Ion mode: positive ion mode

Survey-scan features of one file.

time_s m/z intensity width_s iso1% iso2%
898 546.495 4.2e1 8 - -
898 477.414 3.6e1 5 - -
898 523.488 3.6e1 9 - -
898 511.395 2.8e1 4 - -
898 542.435 6.4e1 4 - -
898 571.477 4.5e1 4 - -
898 470.468 4.2e1 5 - -
899 702.548 7.1e1 6 - -
899 524.509 4.4e1 11 - -
899 558.496 2.9e1 3 - -
899 335.279 5.2e1 20 - -
899 560.509 4.2e1 16 - -
899 535.504 3.4e1 6 - -
900 606.594 5.6e1 14 - -
900 496.417 5.6e1 4 - -
900 487.380 4.8e1 7 - -
900 489.414 3.7e1 9 - -
900 595.592 2.9e1 6 - -
900 140.997 9.9e1 36 - -
900 538.526 5.1e1 6 - -
900 550.533 4.7e1 4 - -
900 608.617 3.7e1 6 - -
900 488.426 3.4e1 7 - -
900 549.511 3.4e1 4 - -
900 525.520 2.8e1 5 - -
901 424.367 7.0e1 11 - -
901 464.416 5.8e1 3 - -
901 241.884 3.4e1 4 - -
901 716.541 3.4e1 5 - -
901 630.607 3.0e1 8 - -
901 494.468 9.6e1 3 - -
901 284.914 6.9e1 37 - -
901 512.412 6.0e1 6 - -
901 493.460 5.0e1 7 - -
901 564.553 4.9e1 6 - -
901 457.350 2.9e1 7 - -
902 144.983 5.7e1 11 - -
902 485.381 5.3e1 8 - -
902 467.433 5.3e1 6 - -
902 503.442 4.6e1 5 - -
902 574.537 4.2e1 6 - -
902 636.638 4.1e1 6 - -
902 644.612 2.8e1 7 - -
902 790.600 4.8e1 6 - -
902 672.536 4.4e1 5 - -
902 634.625 3.6e1 7 - -
902 174.961 3.3e1 3 - -
902 459.333 3.1e1 11 - -
902 354.300 3.0e1 5 - -
903 658.519 9.5e1 6 - -
903 493.449 5.0e1 6 - -
903 495.467 5.0e1 13 - -
903 380.331 5.0e1 11 37 -
903 149.025 4.7e1 19 - -
903 513.426 4.4e1 3 - -
903 456.459 4.4e1 10 - -
903 419.346 4.4e1 13 - -
903 560.518 4.2e1 3 - -
903 599.505 4.2e1 5 - -
903 491.438 4.0e1 7 - -
903 474.406 3.3e1 8 - -
903 559.507 2.9e1 4 - -
903 452.408 1.1e2 17 - -
903 530.461 7.0e1 7 - -
903 564.544 6.2e1 3 - -
903 507.472 5.1e1 6 - -
903 462.402 4.4e1 4 - -
903 557.458 4.3e1 10 - -
903 616.474 4.0e1 9 - -
903 514.449 3.8e1 3 - -
903 551.529 3.7e1 3 - -
903 449.385 3.1e1 7 - -
904 508.492 8.8e1 4 - -
904 542.441 7.6e1 6 - -
904 602.569 4.3e1 4 - -
904 447.370 3.8e1 4 - -
904 451.404 3.2e1 2 - -
904 429.310 3.2e1 4 - -
904 410.355 8.4e1 10 - -
904 535.495 5.2e1 12 - -
904 521.486 4.3e1 12 - -
904 632.611 4.3e1 6 - -
904 443.334 4.2e1 7 - -
904 484.491 4.1e1 7 - -
904 494.819 3.8e1 3 - -
904 391.287 3.7e1 3 - -
904 256.915 3.1e1 10 - -
904 663.481 3.1e1 8 - -
905 529.436 7.3e1 9 - -
905 453.422 4.8e1 14 - -
905 519.474 4.3e1 5 - -
905 512.526 3.7e1 6 - -
905 502.438 3.6e1 4 - -
905 537.516 3.5e1 6 - -
905 291.256 3.1e1 4 - -
905 512.418 7.0e1 18 - -
905 746.570 6.2e1 15 - -
905 436.393 4.7e1 2 - -
905 435.366 4.1e1 10 - -
906 508.485 9.5e1 5 - -
906 401.288 6.7e1 5 - -
906 546.495 6.4e1 5 - -
906 516.453 5.4e1 15 - -
906 149.957 5.3e1 15 - -
906 505.446 4.5e1 4 - -
906 676.680 2.8e1 7 - -
906 614.495 1.1e2 7 - -
906 490.442 7.8e1 14 - -
906 556.456 7.4e1 11 - -
906 467.441 5.4e1 4 - -
906 422.376 5.2e1 7 - -
906 491.431 5.1e1 5 - -
906 608.610 5.1e1 5 - -
906 648.642 4.8e1 3 - -
906 760.587 2.9e1 5 - -
907 498.405 8.1e1 18 - -
907 518.471 7.8e1 14 - -
907 530.467 7.3e1 4 - -
907 475.410 6.2e1 20 - -
907 445.322 5.7e1 20 - -
907 593.579 4.2e1 10 - -
907 411.363 4.0e1 3 - -
907 407.331 3.2e1 9 - -
907 468.451 9.2e1 10 - -
907 548.516 7.7e1 13 - -
907 423.361 6.0e1 5 - -
907 286.907 4.9e1 25 - -
907 563.529 4.6e1 7 - -
907 513.416 4.1e1 9 - -
907 448.381 3.6e1 4 - -
907 415.312 3.4e1 5 - -
907 176.957 2.9e1 5 - -
907 102.090 2.9e1 5 - -
908 526.434 1.1e2 25 - -
908 520.486 7.7e1 18 - -
908 335.279 7.2e1 4 - -
908 594.600 6.1e1 5 - -
908 464.422 5.8e1 6 - -
908 557.466 5.1e1 5 - -
908 716.558 5.5e1 6 - -
908 477.418 5.2e1 10 - -
908 510.408 4.2e1 3 - -
908 511.497 3.4e1 4 - -
908 463.403 3.2e1 8 - -
909 504.457 8.0e1 4 - -
909 560.511 5.7e1 7 - -
909 512.518 5.0e1 3 - -
909 540.551 4.3e1 8 - -
909 527.443 4.2e1 5 - -
909 291.253 3.3e1 5 - -
909 412.381 3.2e1 6 - -
909 270.278 3.0e1 10 - -
909 480.455 1.1e2 24 - -
909 284.915 9.2e1 6 - -
909 702.540 8.3e1 10 - -
909 532.487 7.5e1 12 - -
909 571.460 6.5e1 4 - -
909 476.422 5.8e1 13 - -
909 158.972 4.8e1 3 - -
909 517.455 4.5e1 5 - -
909 577.548 3.7e1 5 - -
909 442.434 3.7e1 3 - -
909 497.498 3.5e1 6 - -
909 383.216 3.4e1 4 - -
909 273.172 3.1e1 3 - -
909 433.352 2.9e1 6 - -
909 678.247 2.8e1 7 - -
910 520.491 1.0e2 5 - -
910 556.467 8.6e1 3 - -
910 145.958 7.7e1 15 - -
910 564.542 6.2e1 4 - -
910 485.389 5.7e1 7 - -
910 487.375 5.0e1 4 - -
910 394.346 4.9e1 7 - -
910 286.912 4.8e1 5 - -
910 622.621 4.5e1 3 - -
910 790.599 4.3e1 5 55 -
910 563.541 4.2e1 5 - -
910 138.980 3.9e1 6 - -
910 600.468 3.9e1 3 - -
910 256.917 3.5e1 4 - -
910 559.500 3.2e1 4 - -
910 223.989 1.0e2 24 - -
910 548.510 9.2e1 3 - -
910 478.438 8.2e1 10 - -
910 335.282 7.0e1 5 - -
910 113.968 4.0e1 20 - -
910 539.539 3.9e1 5 - -
910 415.306 3.4e1 3 - -
910 151.954 3.0e1 5 - -
910 751.524 3.0e1 7 - -
911 424.374 7.4e1 10 - -
911 523.491 6.3e1 8 - -
911 507.471 6.0e1 6 - -
911 449.375 5.0e1 7 - -
911 174.963 4.7e1 13 - -
911 619.437 3.1e1 5 - -
911 529.444 7.9e1 6 - -
911 536.518 7.5e1 17 - -
911 470.466 6.3e1 13 - -
911 465.411 6.1e1 9 - -
911 149.953 5.3e1 10 - -
911 451.398 4.9e1 9 - -
911 484.496 4.7e1 3 - -
911 443.350 4.6e1 6 - -
911 585.508 3.7e1 5 - -
911 429.318 3.4e1 8 - -
911 137.968 3.2e1 7 - -
911 444.350 2.8e1 7 - -
912 615.512 6.5e1 6 - -
912 574.521 6.3e1 6 - -
912 422.369 5.7e1 4 - -
912 502.441 4.6e1 5 - -
912 463.395 4.3e1 6 - -
912 595.593 3.3e1 3 - -
912 434.370 3.1e1 7 - -
912 366.321 6.5e1 14 40 -
912 456.456 6.2e1 22 - -
912 761.587 2.8e1 4 - -
912 273.167 2.8e1 4 - -
913 542.441 7.6e1 4 - -
913 423.348 6.5e1 7 - -
913 606.599 6.3e1 10 - -
913 505.449 6.0e1 3 - -
913 408.367 5.6e1 8 - -
913 494.813 5.2e1 4 - -
913 453.415 5.0e1 4 - -
913 686.543 4.8e1 4 46 -
913 335.276 6.4e1 6 - -
913 436.385 6.0e1 8 - -
913 479.434 5.6e1 5 - -
913 503.442 4.1e1 7 - -
913 435.367 3.8e1 6 - -
913 146.986 3.7e1 5 - -
913 730.574 3.2e1 7 - -
913 633.622 2.9e1 10 - -
914 504.452 8.2e1 3 - -
914 517.444 6.0e1 3 - -
914 357.265 5.7e1 12 - -
914 621.602 4.0e1 4 - -
914 603.552 3.7e1 3 - -
914 663.463 3.2e1 5 - -
914 544.481 7.0e1 10 - -
914 571.481 6.9e1 11 - -
914 396.338 6.4e1 8 - -
914 380.331 6.1e1 19 - -
914 481.449 5.5e1 10 - -
914 545.484 5.3e1 8 - -
914 419.344 5.0e1 4 - -
914 241.888 4.7e1 16 - -
914 439.399 4.6e1 16 - -
914 457.351 3.4e1 6 - -
914 167.988 2.9e1 7 - -
915 478.441 8.0e1 5 - -
915 521.488 7.4e1 13 - -
915 571.471 6.5e1 5 - -
915 379.309 5.9e1 25 - -
915 498.506 5.9e1 12 - -
915 716.556 5.6e1 6 - -
915 746.576 5.6e1 5 - -
915 481.458 5.5e1 8 - -
915 493.463 5.3e1 8 - -
915 648.643 4.7e1 7 - -
915 462.404 4.5e1 14 - -
915 553.558 3.8e1 6 - -
915 640.579 3.7e1 5 - -
915 577.556 3.4e1 4 - -
915 467.352 3.0e1 5 - -
915 395.350 3.0e1 4 - -
915 555.574 2.8e1 6 - -
915 530.470 7.6e1 5 - -
915 594.601 7.3e1 5 - -
915 604.584 6.1e1 10 - -
915 533.487 5.8e1 4 - -
915 483.474 5.0e1 7 - -
915 407.339 4.2e1 8 - -
915 313.910 4.2e1 24 - -
915 282.221 4.0e1 6 - -
915 111.326 3.3e1 26 - -
915 381.214 3.2e1 4 - -
915 167.983 2.9e1 4 - -
916 552.547 7.0e1 4 - -
916 672.536 6.3e1 6 - -
916 505.456 5.8e1 8 - -
916 512.523 5.3e1 8 - -
916 659.519 4.6e1 20 - -
916 443.339 4.3e1 5 - -
916 790.587 4.2e1 14 - -
916 449.384 4.2e1 7 - -
916 420.358 3.0e1 4 - -
916 520.486 1.1e2 7 - -
916 492.454 1.0e2 43 - -
916 100.013 9.3e1 37 - -
916 284.913 9.2e1 33 - -
916 523.498 7.7e1 9 - -
916 504.461 7.7e1 11 - -
916 110.020 7.5e1 47 - -
916 101.509 7.1e1 29 - -
916 746.563 6.9e1 4 - -
916 149.027 4.5e1 7 - -
916 448.388 3.9e1 7 - -
916 117.963 3.5e1 30 - -
916 138.981 3.3e1 5 - -
916 183.967 2.9e1 5 - -
917 165.993 6.3e1 41 - -
917 455.377 5.2e1 6 - -
917 634.626 4.5e1 8 - -
917 111.280 4.4e1 20 - -
917 660.642 4.4e1 6 - -
917 156.993 4.4e1 32 - -
917 589.545 4.1e1 6 - -
917 338.343 3.0e1 11 - -
917 617.592 2.8e1 4 - -
917 526.438 1.1e2 7 - -
917 512.422 8.2e1 6 - -
917 598.498 7.2e1 6 - -
917 445.327 6.9e1 10 - -
917 632.613 5.9e1 6 - -
917 146.983 5.0e1 20 - -
917 596.612 4.9e1 4 - -
917 607.600 4.5e1 7 - -
917 282.278 4.0e1 5 - -
917 426.400 3.8e1 5 - -
917 291.258 3.6e1 11 - -
917 369.302 3.3e1 4 - -
917 397.345 3.1e1 4 - -
918 530.464 8.4e1 9 - -
918 453.787 5.7e1 32 - -
918 563.527 5.4e1 5 - -
918 419.336 4.7e1 4 - -
918 686.552 3.4e1 8 - -
918 461.386 3.3e1 5 - -
918 466.435 8.4e1 4 - -
918 634.616 7.9e1 4 - -
918 558.499 7.1e1 21 - -
918 540.556 5.6e1 6 - -
918 561.524 5.4e1 5 - -
918 581.593 4.3e1 4 - -
918 302.902 4.1e1 17 - -
918 149.958 3.8e1 3 - -
918 291.253 3.4e1 4 - -
918 631.608 3.0e1 3 - -
918 525.404 3.0e1 7 - -
919 615.515 8.3e1 5 - -
919 411.361 4.8e1 9 - -
919 539.544 4.2e1 8 - -
919 603.562 4.0e1 5 - -
919 527.539 3.6e1 6 - -
919 114.017 3.5e1 35 - -
919 142.993 7.6e1 35 - -
919 616.589 5.5e1 11 - -
919 591.547 5.5e1 5 - -
919 561.512 5.1e1 12 - -
919 349.282 4.7e1 5 - -
919 439.390 4.6e1 6 - -
919 664.673 3.8e1 4 - -
919 500.512 2.9e1 7 - -
920 552.544 8.4e1 2 - -
920 574.533 7.9e1 16 - -
920 618.592 6.2e1 9 - -
920 493.454 6.1e1 6 - -
920 526.536 5.8e1 9 - -
920 408.356 5.4e1 4 - -
920 568.582 5.1e1 4 - -
920 567.570 4.1e1 14 - -
920 313.905 3.8e1 6 - -
920 554.185 3.6e1 5 - -
920 372.102 2.8e1 4 - -
920 201.979 2.8e1 10 - -
920 608.612 6.2e1 3 - -
920 484.484 5.7e1 5 - -
920 485.384 5.6e1 7 - -
920 545.476 5.1e1 4 - -
920 450.399 4.8e1 13 - -
920 101.011 4.8e1 39 - -
920 515.430 4.7e1 8 - -
920 610.631 4.5e1 5 - -
920 224.992 3.2e1 10 - -
920 513.510 2.8e1 4 - -
921 628.507 8.7e1 11 - -
921 485.389 6.7e1 5 - -
921 502.429 5.5e1 7 - -
921 582.604 4.8e1 3 - -
921 158.972 4.7e1 6 - -
921 442.442 4.0e1 9 - -
921 595.596 4.0e1 6 - -
921 415.307 3.7e1 3 - -
921 678.256 3.1e1 4 - -
921 575.407 3.0e1 5 - -
921 172.989 2.7e1 4 - -
921 482.469 1.1e2 7 - -
921 243.887 1.1e2 14 - -
921 518.471 9.8e1 20 - -
921 115.967 8.5e1 40 - -
921 509.487 8.3e1 9 - -
921 702.549 7.9e1 13 - -
921 482.404 7.3e1 5 - -
921 505.446 6.9e1 5 - -
921 481.448 6.8e1 10 - -
921 512.514 6.7e1 10 - -
